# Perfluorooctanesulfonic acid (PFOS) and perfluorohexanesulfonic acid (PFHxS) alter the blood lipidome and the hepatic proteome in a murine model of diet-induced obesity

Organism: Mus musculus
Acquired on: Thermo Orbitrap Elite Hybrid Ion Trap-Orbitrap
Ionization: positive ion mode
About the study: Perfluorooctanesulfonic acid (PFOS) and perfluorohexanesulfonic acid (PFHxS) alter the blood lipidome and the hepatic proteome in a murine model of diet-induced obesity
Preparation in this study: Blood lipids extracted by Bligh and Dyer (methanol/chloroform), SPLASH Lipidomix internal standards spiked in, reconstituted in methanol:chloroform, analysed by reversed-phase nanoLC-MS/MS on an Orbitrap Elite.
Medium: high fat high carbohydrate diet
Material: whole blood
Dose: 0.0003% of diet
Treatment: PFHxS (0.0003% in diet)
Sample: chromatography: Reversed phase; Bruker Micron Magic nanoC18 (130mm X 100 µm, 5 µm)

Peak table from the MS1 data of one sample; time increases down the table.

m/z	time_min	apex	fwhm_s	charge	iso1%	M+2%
587.325	45.19	4.6e3	21	-	-	-
807.544	45.19	4.5e3	25	-	-	-
579.532	45.19	4.5e3	54	-	-	-
763.517	45.19	4.3e3	38	-	-	-
895.597	45.19	4.1e3	34	-	-	-
539.242	45.19	4.0e3	42	-	-	-
720.588	45.19	4.0e3	46	-	-	-
567.049	45.19	3.8e3	67	-	-	-
517.122	45.19	3.7e3	58	-	-	-
519.101	45.19	3.4e3	46	-	-	-
577.518	45.19	3.4e3	42	-	-	-
441.336	45.19	3.3e3	34	-	-	-
460.988	45.19	3.2e3	67	-	-	-
360.361	45.19	3.2e3	122	-	-	-
719.491	45.19	3.1e3	21	-	-	-
550.627	45.19	3.0e3	42	-	-	-
582.103	45.19	2.7e3	29	-	-	-
754.173	45.19	2.7e3	38	-	-	-
1044.263	45.19	2.6e3	53	-	-	-
630.616	45.19	2.5e3	38	-	-	-
641.088	45.19	2.4e3	34	-	-	-
610.985	45.19	2.4e3	59	-	-	-
536.164	45.19	2.3e3	51	-	-	-
657.119	45.19	2.3e3	53	-	-	-
383.331	45.26	2.2e4	63	1	27	-
381.297	45.26	1.8e4	16	-	-	-
403.981	45.26	9.8e3	164	-	-	-
525.374	45.26	6.7e3	25	-	-	-
675.377	45.26	6.4e3	25	-	-	-
481.349	45.26	5.9e3	21	-	-	-
719.403	45.26	4.4e3	42	-	-	-
462.948	45.26	4.3e3	66	-	-	-
437.323	45.26	4.1e3	25	-	-	-
442.011	45.26	4.1e3	63	-	-	-
567.269	45.26	3.9e3	34	-	-	-
385.177	45.26	3.4e3	29	-	-	-
393.298	45.26	3.0e3	29	-	-	-
478.997	45.26	2.7e3	38	-	-	-
403.018	45.26	2.5e3	55	-	-	-
444.104	45.26	2.4e3	42	-	-	-
928.265	45.26	2.1e3	34	-	-	-
569.401	45.33	7.8e3	29	-	-	-
613.426	45.33	6.7e3	29	-	-	-
628.513	45.33	6.6e3	21	-	-	-
657.453	45.33	5.4e3	38	-	-	-
429.438	45.33	3.8e3	21	-	-	-
389.112	45.33	2.9e3	34	-	-	-
656.140	45.40	3.8e3	29	-	-	-
375.102	45.40	3.2e3	30	-	-	-
513.143	45.55	8.4e3	17	-	-	-
384.041	45.55	2.8e3	34	-	-	-
428.562	45.55	2.0e3	17	-	-	-
765.154	45.69	1.8e4	33	-	-	-
576.159	45.69	1.7e4	25	1	47	-
562.144	45.69	1.3e4	25	1	43	-
694.116	45.69	1.2e4	29	-	-	-
640.089	45.69	1.1e4	33	-	-	-
678.175	45.69	9.2e3	49	-	-	-
753.173	45.69	5.9e3	38	-	-	-
541.119	45.69	5.7e3	41	-	-	-
529.120	45.69	5.0e3	45	-	-	-
663.159	45.69	4.7e3	49	-	-	-
626.037	45.69	4.6e3	54	-	-	-
763.430	45.69	3.8e3	25	-	-	-
577.088	45.69	3.7e3	33	-	-	-
524.115	45.75	1.4e4	36	-	-	-
538.143	45.75	1.2e4	29	1	37	-
573.146	45.75	5.1e3	49	-	-	-
416.072	45.75	4.8e3	34	-	-	-
1024.215	45.75	4.1e3	37	-	-	-
1408.363	45.75	3.3e3	38	-	-	-
911.213	45.75	3.1e3	29	-	-	-
427.923	45.82	6.0e3	59	-	-	-
383.101	45.82	3.3e3	38	-	-	-
353.353	45.82	2.5e3	51	-	-	-
369.351	45.89	1.8e4	45	-	-	-
369.086	45.89	1.6e4	45	1	22	-
411.133	45.89	5.7e3	37	-	-	-
360.066	45.89	3.8e3	42	-	-	-
367.300	45.89	3.4e3	29	-	-	-
382.301	45.89	2.9e3	17	-	-	-
506.086	45.96	2.5e4	33	-	-	-
397.383	45.96	4.0e3	37	-	-	-
758.567	46.16	3.6e4	20	1	43	-
639.627	46.16	3.0e4	37	1	54	-
782.567	46.16	2.8e4	20	1	47	17
551.018	46.16	2.0e4	49	1	17	-
766.536	46.16	1.5e4	20	1	36	-
491.035	46.16	8.7e3	49	-	-	-
593.597	46.16	8.4e3	20	-	-	-
1136.248	46.16	7.9e3	33	-	-	-
523.261	46.16	7.7e3	33	-	-	-
679.172	46.16	7.6e3	20	-	-	-
535.969	46.16	6.0e3	54	-	-	-
579.533	46.16	5.6e3	28	-	-	-
906.257	46.16	5.4e3	29	-	-	-
467.102	46.16	4.5e3	49	-	-	-
536.966	46.16	4.3e3	58	-	-	-
839.173	46.16	4.1e3	54	-	-	-
609.988	46.16	4.1e3	54	-	-	-
703.574	46.16	4.0e3	41	-	-	-
625.518	46.16	3.8e3	49	-	-	-
476.039	46.16	3.3e3	29	-	-	-
799.181	46.23	3.4e4	16	-	-	-
1221.343	46.23	3.4e4	16	1	81	61
873.199	46.23	3.2e4	16	1	75	57
595.136	46.23	3.1e4	16	1	48	30
623.039	46.23	3.1e4	20	1	45	30
1299.316	46.23	3.0e4	16	1	115	109
800.181	46.23	2.9e4	16	1	60	40
810.599	46.23	2.8e4	20	1	44	-
1220.342	46.23	2.7e4	16	-	-	-
654.124	46.23	2.4e4	16	-	-	-
711.110	46.23	2.4e4	16	1	59	49
908.237	46.23	2.1e4	16	1	78	57
913.191	46.23	2.1e4	20	1	72	61
565.053	46.23	1.8e4	16	1	41	-
980.275	46.23	1.7e4	16	1	73	54
655.121	46.23	1.7e4	16	1	44	-
1021.236	46.23	1.7e4	16	1	101	64
693.115	46.23	1.7e4	20	3	112	-
677.174	46.23	1.6e4	49	-	-	-
985.231	46.23	1.5e4	20	1	74	57
1333.343	46.23	1.5e4	16	1	132	-
566.070	46.23	1.5e4	16	-	-	-
767.134	46.23	1.4e4	20	1	51	-
507.083	46.23	1.4e4	16	-	-	-
697.058	46.23	1.4e4	20	1	69	-
746.604	46.23	1.3e4	28	1	66	-
786.599	46.23	1.3e4	20	2	59	-
987.208	46.23	1.3e4	49	1	99	69
713.090	46.23	1.3e4	16	1	62	-
1095.256	46.23	1.3e4	16	1	92	65
639.072	46.23	1.3e4	16	1	65	44
617.117	46.23	1.2e4	20	1	44	-
1294.360	46.23	1.2e4	16	1	120	-
875.178	46.23	9.7e3	16	1	81	70
801.160	46.23	9.6e3	16	1	59	-
374.102	46.23	9.6e3	99	-	-	-
982.253	46.23	9.6e3	16	1	75	66
1062.229	46.23	9.4e3	20	1	66	-
827.191	46.23	8.5e3	16	1	77	71
1061.227	46.23	8.5e3	20	-	-	-
721.200	46.23	8.2e3	16	1	54	-
433.064	46.23	7.5e3	37	-	-	-
765.174	46.23	7.4e3	16	-	-	-
433.046	46.23	7.3e3	75	-	-	-
361.031	46.23	7.2e3	24	-	-	-
860.180	46.23	7.2e3	16	-	-	-
928.264	46.23	7.2e3	16	-	-	-
693.153	46.23	7.1e3	20	1	69	-
1374.335	46.23	6.4e3	45	1	112	-
740.521	46.23	6.4e3	16	-	-	-
785.129	46.23	6.3e3	20	-	-	-
519.102	46.23	6.2e3	66	-	-	-
539.241	46.23	6.2e3	33	-	-	-
1135.247	46.23	6.0e3	20	-	-	-
1173.250	46.23	5.9e3	29	-	-	-
1169.275	46.23	5.5e3	16	1	84	71
808.583	46.23	5.4e3	16	-	-	-
688.162	46.23	5.4e3	16	-	-	-
934.182	46.23	5.2e3	16	-	-	-
1408.361	46.23	5.1e3	25	-	-	-
1098.232	46.23	5.0e3	16	-	-	-
1057.273	46.23	4.9e3	24	1	83	-
559.130	46.23	4.9e3	113	-	-	-
771.076	46.23	4.6e3	20	-	-	-
931.201	46.23	4.4e3	16	-	-	-
772.078	46.23	3.9e3	62	-	-	-
933.180	46.30	3.9e3	66	-	-	-
414.269	46.51	9.0e3	21	-	-	-
357.049	46.65	3.2e4	46	-	-	-
988.208	46.65	8.5e3	37	-	-	-
1266.321	46.65	5.9e3	55	-	-	-
541.174	46.65	5.0e3	42	-	-	-
393.297	46.65	4.9e3	42	-	-	-
1225.339	46.65	4.9e3	42	-	-	-
857.183	46.72	2.9e4	33	1	64	57
1220.342	46.72	2.6e4	38	1	117	-
543.135	46.72	2.3e4	33	1	44	-
688.183	46.72	2.1e4	38	-	-	-
728.141	46.72	1.9e4	37	-	-	-
1150.321	46.72	1.5e4	33	-	-	-
729.138	46.72	1.5e4	33	-	-	-
1296.360	46.72	1.4e4	29	1	64	-
980.275	46.72	1.3e4	29	-	-	-
595.153	46.72	1.2e4	25	-	-	-
639.627	46.72	1.1e4	34	-	-	-
1294.359	46.72	1.1e4	33	-	-	-
779.227	46.72	8.3e3	29	-	-	-
713.089	46.72	8.0e3	33	-	-	-
688.161	46.72	8.0e3	25	-	-	-
359.314	46.72	7.6e3	17	-	-	-
852.227	46.72	6.7e3	25	-	-	-
678.175	46.72	6.4e3	37	-	-	-
482.201	46.72	6.2e3	38	-	-	-
876.177	46.72	5.9e3	21	-	-	-
691.193	46.72	4.7e3	42	-	-	-
1131.292	46.72	4.5e3	58	-	-	-
690.157	46.72	4.4e3	17	-	-	-
